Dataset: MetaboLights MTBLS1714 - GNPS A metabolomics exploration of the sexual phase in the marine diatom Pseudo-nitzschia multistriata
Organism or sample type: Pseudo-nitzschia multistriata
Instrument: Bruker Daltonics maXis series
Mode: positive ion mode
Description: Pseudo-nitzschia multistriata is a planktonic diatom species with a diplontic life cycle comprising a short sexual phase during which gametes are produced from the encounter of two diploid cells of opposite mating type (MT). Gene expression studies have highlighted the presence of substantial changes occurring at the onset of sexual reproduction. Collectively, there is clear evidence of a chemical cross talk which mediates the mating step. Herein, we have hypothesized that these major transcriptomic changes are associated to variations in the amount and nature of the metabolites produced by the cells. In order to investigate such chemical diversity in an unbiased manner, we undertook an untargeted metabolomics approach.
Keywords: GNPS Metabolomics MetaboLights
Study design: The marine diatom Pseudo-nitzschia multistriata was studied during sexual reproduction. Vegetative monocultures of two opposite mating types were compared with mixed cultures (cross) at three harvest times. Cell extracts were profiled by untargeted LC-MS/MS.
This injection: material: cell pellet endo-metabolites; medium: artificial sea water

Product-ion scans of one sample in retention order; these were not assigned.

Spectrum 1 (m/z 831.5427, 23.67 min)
very strong: 831.5425 | medium: 417.2091 / 431.1872 / 433.2381 / 445.2024 / 446.2091 / 447.2159 / 459.2182 / 460.2261 / 461.2332 / 473.2323 / 505.2273 / 533.2543 | weak: 431.2239 / 432.1940 / 434.2442 / 462.2386

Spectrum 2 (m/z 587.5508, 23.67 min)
very strong: 587.5488

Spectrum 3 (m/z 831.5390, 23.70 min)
very strong: 831.5405 | medium: 431.1864 / 433.2386 / 434.2442 / 445.2010 / 446.2072 / 447.2155 / 459.2161 / 460.2243 / 461.2290 / 505.2265 / 533.2562 | weak: 473.2328

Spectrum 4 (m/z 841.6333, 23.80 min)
very strong: 841.6320 | medium: 90.9769 / 226.9503 / 294.9423 / 362.9269

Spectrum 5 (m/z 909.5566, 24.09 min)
very strong: 631.2523 / 909.5493 | strong: 632.2546 | medium: 90.9768 / 226.9518 / 362.9262 / 430.9139 | weak: 484.1857 / 533.2538 / 537.2257 / 581.2157 / 633.2598

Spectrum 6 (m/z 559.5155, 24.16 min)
very strong: 559.5176

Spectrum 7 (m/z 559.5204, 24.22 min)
very strong: 559.5184

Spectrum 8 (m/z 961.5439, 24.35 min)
very strong: 539.2411 / 893.5544 / 894.5571 | strong: 510.2023 / 540.2440 / 615.2582 / 895.5610 / 915.5358 | medium: 511.2063 / 524.2171 / 561.2239 / 605.2111 / 616.2604 / 619.2266 / 916.5377 / 917.5409

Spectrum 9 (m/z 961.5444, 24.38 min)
very strong: 539.2415 / 893.5547 / 894.5578 | strong: 510.2016 / 540.2447 / 615.2571 / 895.5591 / 915.5367 | medium: 511.2049 / 524.2173 / 561.2228 / 605.2124 / 616.2603 / 916.5387 / 917.5403 | weak: 525.2189 / 619.2266

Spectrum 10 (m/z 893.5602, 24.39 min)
very strong: 539.2414 / 893.5543 | strong: 510.2022 / 540.2449 / 615.2565 | medium: 511.2049 / 524.2179 / 541.2478 / 616.2601 | weak: 495.1781 / 509.1942 / 523.2106 / 525.2211 / 583.2314 / 614.2486

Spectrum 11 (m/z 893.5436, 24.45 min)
very strong: 539.2424 / 893.5560 | strong: 510.2032 / 540.2457 / 615.2583 | medium: 511.2069 / 524.2192 / 541.2481 / 616.2615 | weak: 495.1799 / 509.1959 / 523.2113 / 525.2216 / 538.2335 / 614.2501

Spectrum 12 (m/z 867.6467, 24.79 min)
very strong: 459.2177 / 460.2251 / 461.2329 / 533.2542 / 593.2763 | strong: 431.1866 / 433.2386 / 445.2026 / 446.2095 / 447.2177 / 505.2238 / 592.2679 / 867.6476 | medium: 417.2065 / 432.1938 / 432.2304 / 434.2441 / 473.2333 / 477.2276 / 519.2408 / 534.2583 / 594.2785

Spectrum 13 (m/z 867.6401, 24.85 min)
very strong: 459.2185 / 460.2258 / 533.2552 / 593.2760 | strong: 433.2386 / 445.2021 / 446.2106 / 461.2341 / 505.2233 / 592.2686 / 867.6457 | medium: 417.2062 / 431.1865 / 432.1942 / 432.2316 / 434.2462 / 445.2383 / 447.2182 / 473.2339 / 476.2591 / 505.2584 / 519.2393

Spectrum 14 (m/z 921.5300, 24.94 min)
very strong: 625.2206 | strong: 626.2225 / 627.2202 / 643.2309 | medium: 483.2181 / 487.2101 / 493.1769 / 495.1583 / 507.1565 / 509.1724 / 522.1801 / 523.1860 / 537.2046 / 538.2065 / 628.2198 / 642.2233 / 644.2332 / 645.2308 / 903.5167 / 904.5213 / 905.5186 / 921.5282

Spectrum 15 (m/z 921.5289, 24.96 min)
very strong: 625.2218 | strong: 626.2245 / 627.2217 / 643.2314 | medium: 494.1856 / 495.1592 / 522.1805 / 523.1872 / 537.2040 / 538.2094 / 628.2206 / 642.2244 / 644.2339 / 645.2308 / 903.5178 / 904.5221 / 905.5196 / 921.5276 | weak: 478.1914 / 487.2134 / 493.1779 / 509.1720

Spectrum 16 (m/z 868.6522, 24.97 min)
very strong: 459.2173 / 460.2250 / 461.2328 / 533.2543 / 593.2764 | strong: 431.1862 / 433.2389 / 445.2019 / 446.2094 / 447.2168 / 505.2227 | medium: 417.2081 / 431.2210 / 432.1921 / 434.2444 / 462.2371 / 473.2335 / 519.2377 / 534.2585 / 592.2676 / 594.2792 / 868.6498

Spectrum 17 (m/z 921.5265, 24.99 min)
very strong: 625.2215 | strong: 626.2241 / 627.2193 / 643.2308 | medium: 483.2171 / 493.1778 / 522.1815 / 523.1873 / 537.2051 / 628.2230 / 642.2230 / 644.2352 / 645.2305 / 903.5187 / 904.5220 / 905.5192 / 921.5284 | weak: 464.1764 / 495.1637 / 507.1602 / 538.2085 / 539.2026

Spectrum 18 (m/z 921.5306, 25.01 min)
very strong: 625.2214 | strong: 626.2238 / 627.2199 / 643.2313 | medium: 493.1788 / 507.1598 / 509.1757 / 520.1667 / 522.1804 / 523.1893 / 537.2049 / 539.2060 / 628.2203 / 642.2236 / 644.2332 / 645.2288 / 903.5168 / 904.5222 / 905.5201 / 921.5262 | weak: 464.1734 / 478.1918

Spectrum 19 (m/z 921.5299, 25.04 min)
very strong: 625.2207 | strong: 626.2245 / 627.2195 / 643.2305 | medium: 522.1815 / 523.1864 / 537.2054 / 538.2084 / 628.2231 / 642.2239 / 644.2330 / 645.2289 / 903.5182 / 904.5206 / 905.5179 / 921.5298 | weak: 483.2174 / 499.2122 / 509.1683 / 521.1722 / 539.2040 / 646.2327

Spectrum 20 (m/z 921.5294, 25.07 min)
very strong: 625.2214 | strong: 626.2244 / 627.2194 / 643.2316 | medium: 483.2174 / 493.1790 / 495.1575 / 522.1826 / 523.1874 / 537.2045 / 538.2087 / 539.2051 / 628.2222 / 642.2216 / 644.2340 / 645.2307 / 903.5184 / 904.5208 / 905.5197 / 921.5276 | weak: 507.1579 / 919.6763

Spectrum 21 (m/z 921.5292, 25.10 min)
very strong: 625.2200 | strong: 626.2239 / 627.2183 / 643.2307 | medium: 478.1914 / 483.2168 / 493.1778 / 507.1578 / 522.1803 / 523.1883 / 537.2051 / 538.2081 / 539.2029 / 628.2202 / 642.2222 / 644.2338 / 645.2286 / 646.2321 / 903.5166 / 904.5220 / 905.5197 / 921.5261

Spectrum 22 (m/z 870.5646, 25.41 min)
very strong: 593.2755 | strong: 459.2180 / 460.2250 / 461.2321 / 533.2548 / 594.2787 | medium: 431.1867 / 432.1923 / 433.2387 / 434.2433 / 445.2023 / 446.2088 / 447.2166 / 462.2363 / 473.2336 / 505.2232 / 534.2576 / 592.2677 / 595.2819 / 870.5650 | weak: 417.2074 / 519.2380

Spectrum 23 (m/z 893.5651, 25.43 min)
very strong: 539.2405 / 893.5533 | strong: 510.2013 / 540.2434 / 615.2565 | medium: 511.2054 / 524.2176 / 541.2474 / 616.2586 | weak: 495.1787 / 509.1927 / 523.2101 / 525.2196 / 538.2343 / 583.2307 / 584.2323 / 614.2505 / 617.2617

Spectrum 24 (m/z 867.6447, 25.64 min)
very strong: 593.2756 | strong: 459.2178 / 460.2257 / 461.2332 / 533.2542 / 867.6478 | medium: 431.1860 / 433.2378 / 445.2026 / 446.2094 / 447.2161 / 473.2335 / 505.2242 / 519.2394 / 592.2663 / 594.2777 | weak: 445.2384 / 491.2421 / 505.2577

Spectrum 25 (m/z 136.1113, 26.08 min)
very strong: 136.1125 | medium: 79.0537 / 120.0807 / 121.0882 / 122.0847 / 134.0968

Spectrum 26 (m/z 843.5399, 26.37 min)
very strong: 503.2441 / 565.2452 | strong: 504.2481 / 566.2471 | medium: 405.2090 / 419.2225 / 420.2296 / 421.2370 / 431.1860 / 445.2019 / 460.2254 / 473.1970 / 487.2107 / 488.2205 / 489.2239 / 491.2074 / 521.2546 / 843.5400 | weak: 406.2104 / 447.2168 / 477.2276

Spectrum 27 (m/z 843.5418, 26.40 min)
very strong: 503.2446 / 565.2443 | strong: 566.2483 | medium: 405.2065 / 419.2231 / 420.2293 / 433.2377 / 445.2018 / 446.2083 / 447.2173 / 460.2250 / 461.2312 / 473.1978 / 488.2197 / 491.2087 / 504.2483 / 567.2488 / 843.5411 | weak: 431.1848 / 474.1997 / 489.2226 / 521.2557

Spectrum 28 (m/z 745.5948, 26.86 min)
very strong: 745.5948 | weak: 226.9519

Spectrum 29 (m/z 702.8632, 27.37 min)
very strong: 226.9516 | strong: 90.9766 / 362.9265 | medium: 158.9638 / 294.9387 / 430.9140 | weak: 288.9228

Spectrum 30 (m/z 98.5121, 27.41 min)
very strong: 87.0042 | strong: 72.9372 / 77.9989 / 88.0044 / 96.0095 / 97.0099 | medium: 55.9345 / 57.9348 / 78.9991 / 81.9374 / 82.9967 / 89.0022 | weak: 59.9303 / 74.9378 / 79.9966

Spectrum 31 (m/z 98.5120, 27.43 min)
very strong: 87.0041 | strong: 72.9372 / 77.9988 / 81.9375 | medium: 55.9344 / 57.9348 / 68.9934 / 78.9988 / 82.9964 / 88.0044 / 96.0095 / 97.0097 | weak: 86.0062 / 89.0021 / 90.9479 / 96.9997

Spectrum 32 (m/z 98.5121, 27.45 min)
very strong: 77.9987 / 87.0040 | strong: 72.9371 / 82.9965 | medium: 68.9936 / 78.9988 / 81.9374 / 88.0043 / 96.0096 / 97.0094 | weak: 55.9344 / 77.0011 / 86.0065 / 97.0001

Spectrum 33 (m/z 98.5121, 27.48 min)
very strong: 77.9986 / 87.0039 | strong: 72.9370 / 82.9965 | medium: 68.9933 / 81.9374 / 88.0041 / 96.0093 / 97.0096 | weak: 55.9344 / 77.0009 / 78.9990 / 86.0065 / 96.9997

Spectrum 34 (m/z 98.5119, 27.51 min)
very strong: 77.9987 / 87.0040 | strong: 72.9371 / 82.9965 | medium: 68.9934 / 81.9374 / 88.0042 / 96.0095 / 96.9996 | weak: 55.9343 / 78.9990 / 86.0064 / 97.0091

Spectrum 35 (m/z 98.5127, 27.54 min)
very strong: 87.0041 | strong: 72.9370 / 77.9987 / 82.9965 | medium: 55.9345 / 68.9934 / 81.9375 / 88.0045 / 96.0095 | weak: 78.9991 / 86.0065 / 97.0001 / 97.0094

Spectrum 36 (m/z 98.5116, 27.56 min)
very strong: 77.9987 / 87.0040 | strong: 72.9370 / 82.9965 | medium: 55.9344 / 68.9933 / 81.9374 / 88.0046 / 96.0093 | weak: 77.0010 / 78.9993 / 86.0064 / 96.9995 / 97.0095

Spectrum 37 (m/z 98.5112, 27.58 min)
very strong: 77.9988 / 87.0041 | strong: 72.9370 / 82.9966 | medium: 68.9936 / 81.9375 / 96.0094 | weak: 55.9342 / 86.0063 / 88.0046 / 96.9999

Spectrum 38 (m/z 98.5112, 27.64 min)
very strong: 87.0039 | strong: 72.9369 / 77.9986 / 81.9372 | medium: 55.9342 / 68.9935 / 82.9965 / 96.0095 | weak: 77.0013 / 86.0063 / 88.0045 / 97.0093

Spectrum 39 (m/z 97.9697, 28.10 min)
very strong: 87.0041 | strong: 72.9369 / 77.9989 / 96.0095 | medium: 68.9935 / 81.9372 / 82.9965 / 88.0045 | weak: 55.9341
